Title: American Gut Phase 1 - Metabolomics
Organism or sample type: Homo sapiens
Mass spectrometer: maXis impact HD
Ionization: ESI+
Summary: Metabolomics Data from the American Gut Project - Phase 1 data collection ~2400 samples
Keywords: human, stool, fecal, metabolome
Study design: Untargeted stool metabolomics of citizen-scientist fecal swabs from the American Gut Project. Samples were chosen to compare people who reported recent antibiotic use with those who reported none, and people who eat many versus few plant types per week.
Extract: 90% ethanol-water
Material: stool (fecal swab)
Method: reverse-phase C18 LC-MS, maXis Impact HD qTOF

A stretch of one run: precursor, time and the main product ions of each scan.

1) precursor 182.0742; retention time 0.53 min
+++ above 25% of base peak:
123.0451,136.0761,165.0551
++ 5-25%:
97.9697,119.0510,137.0780,141.9572,147.0419,159.9708
+ below 5%:
91.0567,109.0630,124.0467,131.9786,136.0505,166.0582

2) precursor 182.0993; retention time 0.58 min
+++ above 25% of base peak:
123.0440,136.0751,165.0553
++ 5-25%:
91.0578,97.9692,119.0507,119.0678,141.9600,147.0427,147.0669,159.9691
+ below 5%:
87.0463,103.0534,113.9660,124.0482,125.0526,136.0515,137.0577,137.0768,139.0845,149.0186,157.9746,159.0039,164.0678

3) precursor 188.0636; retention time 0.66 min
+++ above 25% of base peak:
110.0310,128.9330,141.9988,145.9337,146.0566,163.9441,163.9703,188.0618
++ 5-25%:
100.0788,105.9370,117.9338,126.0672,127.0626,128.9489,140.9903,158.9226,164.9348,169.0235

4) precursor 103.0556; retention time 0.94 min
+++ above 25% of base peak:
103.0535
++ 5-25%:
76.5156,85.0624,101.5394

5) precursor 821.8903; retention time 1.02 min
+++ above 25% of base peak:
374.9836,449.0316,542.8889,803.8767,821.8884
++ 5-25%:
219.0538,269.9371,411.8333,425.8649,437.0198,439.4278,451.8261,482.8744,500.8770,526.0733,560.8931,575.9396,597.6730,602.9160,607.9137,615.9506,626.7803,652.9743,656.7874,730.8322,731.8337,779.8535,804.8721

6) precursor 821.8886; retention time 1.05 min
+++ above 25% of base peak:
500.8806,560.8992,602.9116,803.8782,804.8824,821.8922
++ 5-25%:
219.0765,301.9298,321.1071,357.9553,374.9865,398.8574,411.8275,449.0217,450.0211,524.8843,528.8668,542.8869,575.9041,575.9379,591.9407,626.7770,639.7687,652.9852,656.7803,693.9640,730.8279,779.8707

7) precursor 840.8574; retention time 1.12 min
+++ above 25% of base peak:
231.9933,283.9163,424.4343,449.0291,566.0649,602.9183,622.0262,693.9776,741.5366,803.8772,821.8887,822.8918,840.8642
++ 5-25%:
216.1384,319.9402,385.8374,389.0081,412.8213,413.8166,422.5104,435.0239,448.0131,471.3165,500.8881,528.8661,602.8369,740.8845,817.8572

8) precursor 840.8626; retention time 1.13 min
+++ above 25% of base peak:
301.9313,488.0071,500.8735,525.8975,626.7733,821.8924
++ 5-25%:
154.0250,200.0206,277.9971,300.9316,387.0746,433.0232,457.8153,490.4460,515.8405,526.8866,546.8822,595.8919,699.3893,758.2014,770.8497,773.8653,774.2755,803.8834,822.9266,830.2116,836.8599,838.2234

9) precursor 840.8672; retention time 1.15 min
+++ above 25% of base peak:
224.1636,226.8883,374.9835,422.0389,449.0218,451.8194,455.8242,500.8873,528.8747,542.8857,592.9584,602.9066,608.9211,622.0353,626.7907,658.1713,746.9787,802.3934,803.8861,822.8914
++ 5-25%:
178.0822,275.0625,459.8333,481.4256,504.8168,526.0604,558.8130,603.9153

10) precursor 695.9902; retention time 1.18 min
+++ above 25% of base peak:
249.0879,323.1207,374.9840,466.0455,527.0717,562.9164,604.9263,653.9839,695.9911
++ 5-25%:
148.0396,305.1114,316.9560,317.9665,324.1250,332.9811,340.1492,398.8485,400.1719,400.8615,402.9807,435.0024,450.0258,528.0930,563.9210,564.9196,569.0959,654.9755,677.9829

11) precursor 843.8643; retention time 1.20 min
+++ above 25% of base peak:
840.8602,843.8635
++ 5-25%:
142.0319,144.1828,224.9903,225.1126,255.9229,373.9801,413.8179,414.8096,414.9681,427.8159,439.8274,475.9862,478.9549,484.8285,503.3212,509.8540,528.8741,542.8822,548.0769,577.8685,609.7491,643.9969,693.9860,728.8019,798.9039,831.8409

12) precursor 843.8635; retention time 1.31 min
+++ above 25% of base peak:
843.8719
++ 5-25%:
395.3379,404.4551,602.9164,653.9750,689.9050,840.8568,841.3668
+ below 5%:
174.0108,204.9465,260.9922,269.9479,348.9349,373.9214,441.8128,453.8683,503.8130,504.9715,528.8813,532.4008,540.8502,561.3567,567.7581,575.9302,576.8703,671.9931,728.8074,763.8146

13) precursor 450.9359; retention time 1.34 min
+++ above 25% of base peak:
301.9302,430.4189,439.4294
++ 5-25%:
155.0864,166.8691,195.8876,196.0488,212.9631,223.2549,253.8908,275.9453,309.9776,310.9050,310.9403,312.0238,326.9246,329.9549,340.9445,366.4507,366.9620,367.3624,375.4617,402.4968,413.9444,431.0220,439.9271,449.0238,450.9400

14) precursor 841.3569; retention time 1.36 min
+++ above 25% of base peak:
449.0268,452.8606,528.8680,542.8918,602.9091,645.9691,656.7850,803.8749,804.8548,821.8928,822.8973,841.3594
++ 5-25%:
165.0629,175.0318,206.0467,217.0616,247.0736,248.0575,317.9379,350.9768,374.7928,431.0090,514.8615,575.9183,590.0732,618.8506,631.1807,631.8666

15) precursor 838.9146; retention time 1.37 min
+++ above 25% of base peak:
98.9747,219.0974,247.0761,374.9838,449.0205,500.8813,534.8635,601.9070,602.9052,602.9345,626.7704,803.8790,821.8980,822.8842
++ 5-25%:
205.0705,211.0685,277.9429,324.0222,439.4377,505.0338,528.8790,573.9415,638.7739,712.7991,716.1769,730.8174,776.9023,818.8135

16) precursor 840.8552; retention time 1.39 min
+++ above 25% of base peak:
374.9760,602.8988,803.8707,804.8787,821.8894,822.8862
++ 5-25%:
149.0448,248.0766,273.9363,276.9655,325.9619,383.8748,451.8020,481.0345,485.8554,498.8548,500.8784,502.8334,528.8698,542.9015,560.9046,585.3748,603.9039,604.9250,639.7864,657.7833,670.8192,805.8771

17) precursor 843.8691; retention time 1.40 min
+++ above 25% of base peak:
843.8632
++ 5-25%:
467.4189,528.8741,542.8848,803.8806,840.8575,841.3703,841.8641
+ below 5%:
161.0798,190.0484,258.9586,324.9276,342.9374,347.8756,411.8231,449.9323,455.8073,517.8809,529.8816,558.8410,602.9149,603.9114,619.9088,624.8817,694.9733,776.9006,831.8530,842.3503

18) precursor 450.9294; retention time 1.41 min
+++ above 25% of base peak:
430.4249,439.4281
++ 5-25%:
98.9733,116.0701,155.0421,163.0724,275.9377,301.9278,347.9626,430.9271,439.9326,449.0213
+ below 5%:
92.0666,165.2104,203.9674,209.9545,239.9258,285.9263,299.9471,310.9329,320.1538,322.1298,375.8882,430.6831,432.0124,440.4307,442.8174,448.9298

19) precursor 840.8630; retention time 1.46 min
+++ above 25% of base peak:
602.9125,803.8724,840.8581
++ 5-25%:
360.1364,374.9849,393.9208,449.0156,466.0409,520.8339,527.6848,528.8734,529.9017,542.8929,548.0563,558.8444,559.8628,563.9185,603.9127,619.8587,654.0081,656.7670,657.7935,689.9074,693.9818,730.8267,818.8702,821.8748,822.8895

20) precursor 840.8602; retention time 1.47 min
+++ above 25% of base peak:
602.9054,840.8639
++ 5-25%:
84.0798,223.1263,225.9333,238.0393,246.9965,247.0743,273.9314,288.1192,321.1075,369.9136,374.9845,413.8143,449.0269,466.8105,467.7964,485.7967,528.8704,542.8986,560.8507,560.9033,575.9368,576.8903,751.9878,784.2534,803.8783,821.8870

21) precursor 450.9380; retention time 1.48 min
+++ above 25% of base peak:
430.4187,439.4296
++ 5-25%:
130.0197,133.0486,148.0272,168.0643,206.9843,225.9301,248.0621,251.9920,255.9278,258.9650,262.9038,273.9133,291.0110,301.9297,305.0480,326.9258,329.8990,340.9468,343.9009,398.9247,402.9108,426.8706,427.9895,429.9984,430.9243,439.9252

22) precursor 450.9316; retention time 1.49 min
+++ above 25% of base peak:
430.4246,439.4262,439.9339
++ 5-25%:
92.0729,98.9739,131.0616,149.0294,166.8657,211.0299,257.9209,268.0152,275.9369,282.9170,289.9163,293.9620,301.9347,310.9326,312.0172,338.4042,338.9468,339.9535,373.9558,375.9706,385.8586,422.9369,430.9192,439.4713,441.4261

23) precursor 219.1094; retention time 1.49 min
+++ above 25% of base peak:
90.0557,116.0340,124.0051,124.0813,125.9893,144.0739,149.0356,156.1021,162.0768,172.0952,180.1085,198.9913,202.1046,208.9866,217.1049

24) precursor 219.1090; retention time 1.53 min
+++ above 25% of base peak:
217.1047,219.1071
++ 5-25%:
131.0724,137.0285,142.1216,160.9093,206.9193,206.9843,212.9498,215.9690

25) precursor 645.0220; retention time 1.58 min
+++ above 25% of base peak:
253.0617,279.0349,302.9497,313.0576,345.0264,412.9420,459.4712,470.0065,486.4114,495.8304,522.0714,537.0052,582.2082,582.7751,609.6150,614.2559,645.0147

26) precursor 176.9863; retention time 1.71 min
+++ above 25% of base peak:
114.9697,120.0823,159.0473,167.0241,168.9707,176.9896

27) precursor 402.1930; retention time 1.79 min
+++ above 25% of base peak:
311.1241,402.1873
++ 5-25%:
132.1021,147.0595,175.0906,192.0685,193.0655,224.8811,238.0674,247.0569,248.8464,249.0640,263.9107,266.1275,283.1152,293.1012,311.1624,312.1275,313.1329,327.1898,329.0893,329.1320,330.1448,359.0128
+ below 5%:
136.0387,194.0688,202.8946,379.3673

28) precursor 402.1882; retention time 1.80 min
+++ above 25% of base peak:
192.0643,311.1220,402.1898
++ 5-25%:
136.0383,147.0549,148.0413,162.0548,164.0709,184.0241,187.1080,193.0872,229.9186,236.9825,239.0747,241.9272,246.1440,260.1709,262.9579,283.1225,304.0631,312.1298,329.1300,330.1445,374.0482,383.1535,384.9972,385.1709,400.1792

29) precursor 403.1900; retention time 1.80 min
+++ above 25% of base peak:
311.1262
++ 5-25%:
120.0466,136.0424,149.1331,164.0795,192.0667,209.0874,212.0827,222.0610,238.0609,283.1218,284.1366,327.2652,329.1325,339.2088,341.3986,355.2169,364.9227,379.0124,379.0563,382.0039,382.8964,385.1392,385.3207,389.1820,400.2762,401.1138,401.1374

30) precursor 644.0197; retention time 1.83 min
+++ above 25% of base peak:
644.0110
++ 5-25%:
80.9485,328.3015,330.9157,352.1048,430.8963,450.7966,460.7616,487.8577,512.1405,515.5081,570.5638,574.3292,602.0129,642.0280
+ below 5%:
305.0026,467.9089,564.9150

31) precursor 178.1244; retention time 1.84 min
+++ above 25% of base peak:
178.1226
++ 5-25%:
91.0547,119.0479,133.0859,155.9765,158.9642,158.9811,159.0131
+ below 5%:
126.9708

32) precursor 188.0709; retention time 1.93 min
+++ above 25% of base peak:
188.0719
++ 5-25%:
86.0977,96.9519,113.9635,118.0662,124.9609,128.1093,128.9524,134.0143,142.9641,144.0809,145.1360,145.9319,146.0623,146.9668,159.0105,165.9892,176.0103,181.9542
+ below 5%:
105.9337

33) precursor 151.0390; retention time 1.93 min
+++ above 25% of base peak:
105.0356,133.0286,151.0405
++ 5-25%:
77.0406,110.0062,134.0931,135.0428,136.9911

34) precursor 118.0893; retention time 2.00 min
+++ above 25% of base peak:
118.0878
++ 5-25%:
118.0700

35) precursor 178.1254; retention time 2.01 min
+++ above 25% of base peak:
119.0486,178.1232
++ 5-25%:
91.0543,108.9957,115.0827,120.0568,136.9365,142.9529,145.0548
+ below 5%:
150.0152,158.9608

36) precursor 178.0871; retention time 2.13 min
+++ above 25% of base peak:
80.9457,118.0841,119.0485,127.0952,136.0762,141.0897,149.0089

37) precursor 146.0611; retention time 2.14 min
+++ above 25% of base peak:
146.0604
++ 5-25%:
100.1207,100.9893,101.0612,104.0474,115.0165,122.0425,126.0340,133.9684,144.0567
+ below 5%:
113.0317

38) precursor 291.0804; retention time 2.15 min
+++ above 25% of base peak:
289.0895,291.0837
++ 5-25%:
131.0737,133.0193,139.0857,142.0214,142.0578,159.0403,159.0779,161.9896,172.1145,177.0404,178.9901,185.0536,207.0571,207.0746,226.9161,231.0891,233.0711,233.8012,244.1517,247.0444,249.0014,265.1036,274.9892,283.0859,289.1348
+ below 5%:
247.0853

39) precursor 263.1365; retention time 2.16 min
+++ above 25% of base peak:
261.1299,263.1366

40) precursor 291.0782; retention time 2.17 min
+++ above 25% of base peak:
289.0904,291.0815
++ 5-25%:
159.0320,177.0372,195.0508,207.0521,221.0706,231.0858
+ below 5%:
92.9016,100.0859,103.0427,129.1052,151.0039,174.9833,181.0390,189.0429,191.0116,201.0889,202.9966,220.0242,222.0090,231.9182,239.0762,249.0442,258.1017,280.9264,284.1272,289.1650

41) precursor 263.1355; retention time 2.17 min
+++ above 25% of base peak:
261.1308,263.1345
+ below 5%:
86.0974

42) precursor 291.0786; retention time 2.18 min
+++ above 25% of base peak:
289.0872,291.0823
++ 5-25%:
116.0104,120.0816,133.0169,151.0350,159.0257,189.0462,203.0681,226.1087,231.0820,265.0936
+ below 5%:
105.0708,119.0011,136.0718,151.0757,159.0746,184.1010,188.9315,195.0534,221.0681,223.1189,228.9663,230.1053,232.0963,252.9148,256.0992,284.0518

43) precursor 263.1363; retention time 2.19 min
+++ above 25% of base peak:
261.1302,263.1364
+ below 5%:
139.0488

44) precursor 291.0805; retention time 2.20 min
+++ above 25% of base peak:
289.0898,291.0848
++ 5-25%:
88.0391,110.0277,115.0060,128.0635,133.1120,159.0338,159.0835,169.0740,177.0489,181.0399,189.1325,208.0425,231.0840,238.9824,256.0592,265.0742,269.1046,289.1567
+ below 5%:
131.0538,158.9750,174.9161,177.0984,217.0781,243.1241,245.0584,251.0795

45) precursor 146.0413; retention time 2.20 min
+++ above 25% of base peak:
146.0425
++ 5-25%:
91.0258,104.0453,105.9354,113.0388,126.0423,135.0486
+ below 5%:
110.0366,122.0380

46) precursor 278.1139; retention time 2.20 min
+++ above 25% of base peak:
276.1131,278.1099
++ 5-25%:
112.0817,130.0650,132.1035,133.0867,159.0918,168.9451,175.0569,176.0342,176.9724,178.0250,180.0973,198.9549,207.0626,217.1129,219.1043,223.9527,243.0212,248.0638,251.0814,259.1144,276.1905

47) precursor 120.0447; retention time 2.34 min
+++ above 25% of base peak:
120.0466
++ 5-25%:
92.0515
+ below 5%:
78.9865

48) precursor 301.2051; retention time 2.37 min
+++ above 25% of base peak:
89.0610,283.1747
++ 5-25%:
133.0863,177.1130,284.1781
+ below 5%:
195.1202,239.1487,285.1807

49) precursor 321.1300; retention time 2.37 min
+++ above 25% of base peak:
319.1358
++ 5-25%:
261.1336,321.1325

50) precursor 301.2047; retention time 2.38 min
+++ above 25% of base peak:
133.0864,283.1748
++ 5-25%:
89.0608,177.1121,284.1781
+ below 5%:
195.1229,239.1493,285.1807

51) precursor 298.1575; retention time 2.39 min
+++ above 25% of base peak:
89.0609,103.0399,133.0865,283.1744
++ 5-25%:
87.0454,131.0696,147.0652,163.0972,175.0961,177.1117,195.1234,239.1486,251.1486
+ below 5%:
103.0789,104.0434,165.1139,178.1132,191.0901,207.1189,221.1344,235.1196,269.1570,279.1436,298.1588
